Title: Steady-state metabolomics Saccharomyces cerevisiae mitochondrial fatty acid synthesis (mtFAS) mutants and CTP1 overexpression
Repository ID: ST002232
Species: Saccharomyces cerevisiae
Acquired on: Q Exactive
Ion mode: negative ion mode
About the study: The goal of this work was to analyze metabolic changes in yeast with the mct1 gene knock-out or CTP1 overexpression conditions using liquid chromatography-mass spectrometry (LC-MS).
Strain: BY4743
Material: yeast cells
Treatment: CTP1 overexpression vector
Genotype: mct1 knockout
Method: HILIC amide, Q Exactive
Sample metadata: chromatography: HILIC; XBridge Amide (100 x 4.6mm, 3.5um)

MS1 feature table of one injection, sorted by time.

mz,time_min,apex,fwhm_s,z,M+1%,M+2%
134.895,1.64,6.9e6,1,-,-,-
274.098,1.64,4.0e6,1,-,-,-
289.110,1.64,2.2e6,1,-,-,-
131.041,1.65,2.9e6,8,-,-,-
174.042,1.65,2.0e6,11,-,-,-
124.015,1.65,1.9e6,2,-,-,-
82.041,1.66,4.8e6,1,-,-,-
134.895,1.67,9.3e6,2,-,-,-
136.892,1.67,2.9e6,2,-,-,-
82.030,1.68,5.3e6,2,-,-,-
81.046,1.68,4.0e6,14,-,-,-
82.041,1.68,5.8e6,5,-,-,-
114.020,1.68,1.5e6,6,-,-,-
239.129,1.69,9.3e6,2,1,15,-
150.068,1.69,8.9e6,13,-,-,-
195.139,1.69,8.6e6,3,1,12,-
280.095,1.69,1.7e6,6,-,-,-
97.005,1.69,1.9e6,14,-,-,-
134.040,1.69,1.5e6,19,-,-,-
241.996,1.70,4.6e6,4,-,-,-
242.995,1.70,2.3e6,3,-,-,-
130.029,1.70,1.5e6,7,-,-,-
93.010,1.71,9.2e6,12,-,-,-
121.056,1.71,1.9e6,4,-,-,-
915.600,1.72,6.3e6,3,1,63,20
432.143,1.72,3.1e6,5,-,-,-
679.319,1.72,3.0e6,4,1,39,-
671.268,1.72,1.5e6,6,-,-,-
199.007,1.73,8.0e6,3,1,9,-
136.892,1.73,6.8e6,1,-,-,-
196.886,1.73,3.8e6,1,-,-,-
379.216,1.73,3.3e6,3,-,-,-
135.971,1.73,2.5e6,1,-,-,-
240.059,1.73,2.5e6,4,-,-,-
269.131,1.73,1.5e6,4,-,-,-
124.016,1.73,2.7e6,1,-,-,-
678.297,1.74,1.0e7,4,1,33,-
697.291,1.74,2.4e6,3,1,44,-
447.134,1.75,7.8e6,3,1,20,-
134.895,1.75,5.1e6,1,-,-,-
585.329,1.75,2.2e6,4,1,59,-
82.030,1.76,5.2e6,2,-,-,-
620.159,1.77,1.6e6,3,-,-,-
148.063,1.77,3.4e6,7,-,-,-
289.181,1.77,2.9e6,4,-,-,-
269.116,1.77,2.0e6,2,-,-,-
280.132,1.77,1.7e6,2,-,-,-
238.110,1.77,1.7e6,2,-,-,-
151.099,1.77,1.6e6,3,-,-,-
82.041,1.78,5.5e6,1,-,-,-
449.061,1.78,2.8e6,2,-,-,-
244.171,1.78,2.1e6,5,-,-,-
229.073,1.78,1.6e6,2,-,-,-
653.406,1.78,1.5e6,4,-,-,-
237.150,1.78,1.5e6,3,-,-,-
416.317,1.78,1.5e6,3,-,-,-
220.147,1.79,3.3e6,4,-,-,-
149.010,1.79,5.8e6,3,-,-,-
136.892,1.79,3.5e6,2,-,-,-
134.056,1.80,1.6e6,3,-,-,-
315.233,1.80,1.6e6,3,-,-,-
121.028,1.80,4.1e6,4,-,-,-
124.016,1.80,2.6e6,2,-,-,-
346.286,1.80,2.1e6,4,-,-,-
277.145,1.81,8.5e6,3,1,17,-
82.041,1.81,5.5e6,2,-,-,-
164.084,1.81,3.3e6,4,-,-,-
313.078,1.81,1.0e7,2,1,20,-
447.064,1.81,8.5e6,4,1,43,-
461.186,1.81,3.5e6,4,-,-,-
507.031,1.81,3.2e6,5,-,-,-
331.228,1.81,3.0e6,2,-,-,-
235.134,1.81,2.2e6,5,-,-,-
457.296,1.81,2.2e6,3,-,-,-
298.046,1.81,2.0e6,6,-,-,-
172.080,1.81,1.9e6,4,-,-,-
656.501,1.81,1.6e6,2,-,-,-
207.139,1.82,2.2e6,3,-,-,-
314.221,1.82,1.7e6,2,-,-,-
255.245,1.82,1.6e6,3,-,-,-
279.233,1.82,1.0e7,3,1,24,52
417.322,1.82,7.7e6,3,1,34,-
301.166,1.82,6.5e6,3,-,-,-
267.233,1.82,5.4e6,4,1,21,-
313.217,1.82,4.2e6,3,-,-,-
248.080,1.82,4.1e6,2,2,41,-
211.134,1.82,4.0e6,3,-,-,-
74.991,1.82,3.6e6,3,-,-,-
299.044,1.82,2.0e6,3,-,-,-
253.231,1.83,5.9e6,2,-,-,-
359.048,1.83,2.2e6,3,-,-,-
108.021,1.83,4.9e6,3,-,-,-
82.030,1.83,4.7e6,2,-,-,-
117.021,1.83,4.1e6,2,-,-,-
118.005,1.83,3.0e6,3,-,-,-
176.047,1.83,2.9e6,15,-,-,-
162.031,1.83,2.6e6,5,-,-,-
320.271,1.83,2.3e6,3,-,-,-
218.069,1.83,1.8e6,4,-,-,-
177.042,1.83,1.8e6,4,-,-,-
252.101,1.84,7.0e6,2,-,-,-
211.074,1.84,6.5e6,2,-,-,-
227.105,1.84,6.0e6,2,-,-,-
82.041,1.84,5.1e6,4,-,-,-
312.218,1.84,4.7e6,4,-,-,-
311.223,1.84,4.2e6,1,-,-,-
241.085,1.84,3.7e6,13,-,-,-
294.244,1.84,3.3e6,3,-,-,-
305.127,1.84,3.2e6,2,-,-,-
555.390,1.84,3.0e6,4,-,-,-
290.116,1.84,2.5e6,1,-,-,-
613.338,1.84,2.5e6,4,-,-,-
208.063,1.84,2.3e6,2,-,-,-
317.260,1.84,2.3e6,3,-,-,-
615.354,1.84,2.1e6,4,-,-,-
268.095,1.84,2.1e6,5,-,-,-
226.093,1.84,2.0e6,4,-,-,-
215.069,1.84,1.9e6,13,-,-,-
123.068,1.84,1.9e6,3,-,-,-
293.127,1.84,1.8e6,3,-,-,-
296.127,1.84,1.6e6,6,-,-,-
134.895,1.84,1.0e7,2,-,-,-
124.992,1.84,9.1e6,1,-,-,-
225.008,1.84,8.7e6,7,-,-,-
695.453,1.84,8.1e6,5,1,46,25
240.059,1.84,7.8e6,3,-,-,-
171.103,1.84,7.6e6,4,-,-,-
199.007,1.84,7.4e6,1,-,-,-
628.470,1.84,6.7e6,1,1,38,-
611.525,1.84,4.5e6,4,1,47,-
379.216,1.84,4.4e6,1,-,-,-
420.250,1.84,4.1e6,1,-,-,-
310.202,1.84,4.0e6,2,-,-,-
287.223,1.84,3.9e6,2,-,-,-
299.186,1.84,3.5e6,2,-,-,-
341.270,1.84,3.2e6,4,-,-,-
403.306,1.84,2.6e6,5,-,-,-
627.153,1.84,2.2e6,3,-,-,-
157.087,1.84,1.7e6,4,-,-,-
243.197,1.84,1.7e6,4,-,-,-
227.005,1.84,1.7e6,3,-,-,-
94.005,1.84,1.5e6,6,-,-,-
254.235,1.85,3.4e6,4,-,-,-
268.200,1.85,2.7e6,4,-,-,-
413.124,1.85,2.6e6,4,-,-,-
279.124,1.85,2.6e6,7,-,-,-
553.251,1.85,1.5e6,2,-,-,-
310.239,1.85,4.9e6,3,-,-,-
251.202,1.85,3.5e6,6,-,-,-
372.266,1.85,1.9e6,4,-,-,-
318.255,1.86,9.5e6,4,1,29,-
292.228,1.86,5.8e6,4,-,-,-
241.217,1.86,6.0e6,4,-,-,-
199.098,1.86,3.2e6,4,-,-,-
583.495,1.86,3.1e6,4,-,-,-
308.223,1.86,3.1e6,5,-,-,-
294.207,1.86,2.3e6,3,-,-,-
124.992,1.87,7.9e6,3,-,-,-
126.905,1.87,6.4e6,2,-,-,-
110.958,1.87,3.7e6,6,-,-,-
98.956,1.87,3.6e6,3,-,-,-
110.976,1.87,3.6e6,1,-,-,-
335.234,1.87,2.4e6,5,-,-,-
277.229,1.87,2.2e6,3,-,-,-
325.275,1.87,1.7e6,4,-,-,-
395.211,1.87,3.7e6,1,-,-,-
450.177,1.87,3.6e6,4,-,-,-
284.223,1.87,3.3e6,3,-,-,-
263.165,1.87,2.3e6,4,-,-,-
387.025,1.87,2.1e6,5,-,-,-
326.649,1.87,2.0e6,3,-,-,-
405.017,1.87,1.8e6,4,-,-,-
159.082,1.88,2.3e6,3,-,-,-
326.147,1.88,4.5e6,5,-,-,-
239.202,1.89,7.3e6,4,1,19,-
74.160,1.89,5.1e6,3,-,-,-
477.182,1.89,4.6e6,5,-,-,-
683.416,1.89,4.4e6,3,-,-,-
642.409,1.89,3.4e6,3,-,-,-
74.159,1.89,2.8e6,4,-,-,-
74.272,1.89,2.3e6,3,-,-,-
301.023,1.89,2.2e6,5,-,-,-
389.291,1.89,2.1e6,2,-,-,-
299.250,1.89,1.7e6,4,-,-,-
431.302,1.89,1.6e6,2,-,-,-
171.012,1.89,1.6e6,3,-,-,-
671.312,1.89,7.3e6,1,-,-,-
335.152,1.89,7.0e6,3,2,41,-
547.117,1.89,5.0e6,2,-,-,-
451.156,1.89,4.5e6,5,-,-,-
653.302,1.89,4.3e6,3,-,-,-
547.060,1.89,4.1e6,2,-,-,-
451.171,1.89,3.3e6,4,1,35,-
432.289,1.89,3.0e6,2,-,-,-
495.192,1.89,2.5e6,2,-,-,-
194.119,1.89,1.7e6,4,-,-,-
136.892,1.90,5.7e6,2,-,-,-
117.929,1.90,1.7e6,8,-,-,-
479.219,1.90,1.6e6,3,-,-,-
493.244,1.90,2.1e6,4,-,-,-
